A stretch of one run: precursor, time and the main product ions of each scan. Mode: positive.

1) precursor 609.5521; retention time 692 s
132.1033 <1952> / 155.0708 <1761> / 165.1215 <6333> / 183.1376 <1786> / 207.1723 <2238> / 219.1745 <1857> / 225.1475 <1761> / 249.1811 <2024> / 277.1766 <3596> / 281.2878 <1714> / 282.2826 <5308> / 284.2966 <2881> / 311.3152 <1786> / 327.3352 <1738> / 425.3900 <2405> / 462.4407 <1738> / 463.4099 <2452> / 464.4023 <1714> / 519.4749 <10000> / 520.4789 <3428> / 547.4572 <4309> / 590.6357 <1881>

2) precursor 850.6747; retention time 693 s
86.0928 <1119> / 99.0901 <1538> / 133.0827 <1888> / 161.1343 <1353> / 165.1637 <1328> / 184.0735 <3403> / 207.9908 <1259> / 224.1077 <1259> / 227.2012 <1328> / 237.2241 <1119> / 283.0189 <1189> / 355.0633 <1166> / 356.0659 <1142> / 393.0284 <1166> / 429.0898 <1422> / 529.2355 <1166> / 575.4853 <1166> / 663.6492 <1912> / 781.5775 <1189> / 802.2744 <1492> / 847.6542 <1912> / 850.6692 <10000>

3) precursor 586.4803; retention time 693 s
54.9827 <126> / 105.0688 <120> / 157.0876 <168> / 166.0978 <112> / 193.2016 <113> / 231.0923 <127> / 279.2728 <115> / 298.3081 <155> / 307.3137 <423> / 308.2946 <1186> / 309.2999 <277> / 312.2986 <117> / 325.3202 <602> / 334.1961 <433> / 373.2916 <131> / 387.4014 <134> / 430.4860 <115> / 444.3452 <315> / 529.4246 <127> / 583.5891 <230> / 584.5479 <150> / 586.4810 <10000>

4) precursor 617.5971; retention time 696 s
85.0960 <1840> / 110.1076 <1989> / 124.0834 <2255> / 231.1287 <1989> / 247.2042 <1869> / 263.2421 <1929> / 264.2719 <1989> / 308.2934 <10000> / 309.2963 <3115> / 315.2418 <2791> / 325.3170 <4006> / 335.3414 <3530> / 336.3306 <5547> / 337.3295 <2791> / 353.3471 <2551> / 354.3525 <2196> / 559.5001 <2196> / 614.5702 <3472> / 615.5593 <3828> / 615.5970 <2551> / 615.6365 <2344> / 617.5894 <2908>

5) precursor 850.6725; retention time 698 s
95.0810 <1493> / 132.0986 <1370> / 184.0695 <1370> / 281.0595 <1472> / 297.0796 <1084> / 299.0530 <1125> / 355.0665 <1615> / 357.0733 <1043> / 371.1005 <2842> / 373.0902 <1186> / 382.2157 <1248> / 416.0474 <1043> / 438.2425 <1002> / 476.3382 <981> / 486.2635 <1248> / 553.5161 <981> / 597.5670 <1288> / 783.5553 <1125> / 802.4496 <1166> / 846.6249 <1002> / 847.4462 <1022> / 850.6696 <10000>

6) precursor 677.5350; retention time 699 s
101.0671 <1913> / 117.0969 <1451> / 124.0830 <1890> / 137.1288 <2627> / 209.1196 <1659> / 231.1530 <1567> / 242.2414 <1475> / 265.2632 <1682> / 293.3096 <2350> / 310.3017 <1913> / 376.3553 <2142> / 399.2806 <1843> / 424.2910 <1682> / 429.5028 <1589> / 551.3196 <1958> / 555.4659 <2627> / 615.4720 <1475> / 617.5163 <3962> / 674.6557 <1636> / 675.5190 <3433> / 675.5840 <2373> / 677.5320 <10000>

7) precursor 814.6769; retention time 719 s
118.0842 <1422> / 184.0721 <10000> / 207.1237 <1725> / 253.2733 <1912> / 264.2649 <9277> / 264.3115 <1888> / 265.2714 <5806> / 282.2786 <1912> / 299.2476 <1469> / 353.3565 <1609> / 374.8366 <1515> / 604.6048 <1748> / 605.6107 <1981> / 616.6022 <4966> / 617.6084 <2051> / 618.6177 <3730> / 634.6089 <3613> / 635.6145 <2494> / 638.6033 <3752> / 656.6176 <2798> / 796.6673 <3521> / 797.6580 <2563>

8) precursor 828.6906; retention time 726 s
117.0668 <1412> / 118.0841 <1482> / 121.0971 <1388> / 184.0714 <5669> / 206.1150 <1436> / 252.2701 <2047> / 264.2690 <10000> / 264.3064 <1506> / 281.9439 <1812> / 311.2951 <1482> / 313.2693 <1388> / 509.5090 <1930> / 618.6125 <2164> / 619.6219 <1506> / 630.6158 <4636> / 631.6115 <3105> / 632.6298 <2212> / 633.6242 <1530> / 648.5890 <1694> / 648.6306 <7104> / 649.6444 <1812> / 810.6874 <1600>

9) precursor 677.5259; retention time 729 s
99.0190 <1954> / 100.0701 <1954> / 111.1196 <2443> / 147.1181 <2097> / 166.0873 <2069> / 184.0685 <2184> / 195.0931 <1954> / 225.2221 <2788> / 264.2674 <4023> / 265.2520 <2012> / 283.2531 <2126> / 474.5696 <1925> / 538.5278 <2097> / 615.4894 <2097> / 617.5162 <2213> / 674.5336 <3132> / 674.6673 <2012> / 675.4827 <5117> / 675.5172 <3074> / 675.5412 <4224> / 675.5956 <3965> / 677.5294 <10000>

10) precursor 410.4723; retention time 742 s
52.9225 <1124> / 97.0607 <920> / 116.0516 <1362> / 132.0782 <954> / 133.0945 <1124> / 149.0206 <1823> / 149.1288 <903> / 184.0700 <1158> / 186.2227 <1005> / 205.1287 <886> / 239.1543 <1022> / 242.2507 <1158> / 242.2878 <954> / 245.1832 <920> / 253.1150 <971> / 269.1746 <1039> / 274.0427 <1073> / 276.2419 <886> / 279.1039 <1176> / 280.1310 <886> / 408.4162 <1107> / 410.4730 <10000>

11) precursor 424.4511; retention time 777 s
88.0739 <573> / 91.0523 <500> / 98.0996 <476> / 101.0692 <638> / 102.0903 <1074> / 186.0876 <565> / 188.1133 <500> / 200.1983 <484> / 202.2163 <452> / 228.2340 <864> / 229.2307 <533> / 242.2542 <589> / 247.2359 <646> / 256.2614 <1227> / 268.3048 <476> / 281.1170 <436> / 308.2865 <444> / 367.3517 <436> / 377.2934 <484> / 381.3468 <525> / 410.7701 <508> / 424.4542 <10000>

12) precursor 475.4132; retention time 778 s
109.1007 <5456> / 138.0033 <5226> / 149.0805 <7725> / 153.0900 <5908> / 172.1131 <6706> / 184.8883 <5908> / 200.0813 <6361> / 219.1576 <5226> / 228.2370 <7499> / 256.2621 <10000> / 313.3364 <5226> / 334.1715 <5682> / 340.3628 <5569> / 346.9626 <6361> / 391.3214 <6248> / 401.3770 <5226> / 429.2726 <6248> / 433.3720 <5340> / 460.2137 <7951> / 472.3695 <6022> / 473.3978 <6933> / 473.4952 <6022>

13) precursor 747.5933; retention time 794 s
184.0726 <10000> / 185.0746 <909> / 339.2925 <429> / 603.5356 <572> / 604.5357 <551> / 605.5480 <3198> / 606.5485 <1384>

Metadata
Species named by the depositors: Pseudomonas aeruginosa group
MS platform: maXis
Run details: material: sputum culture in artificial CF medium; setting: pH 6.5; health: cystic fibrosis
Study: WinCF pH Experiments
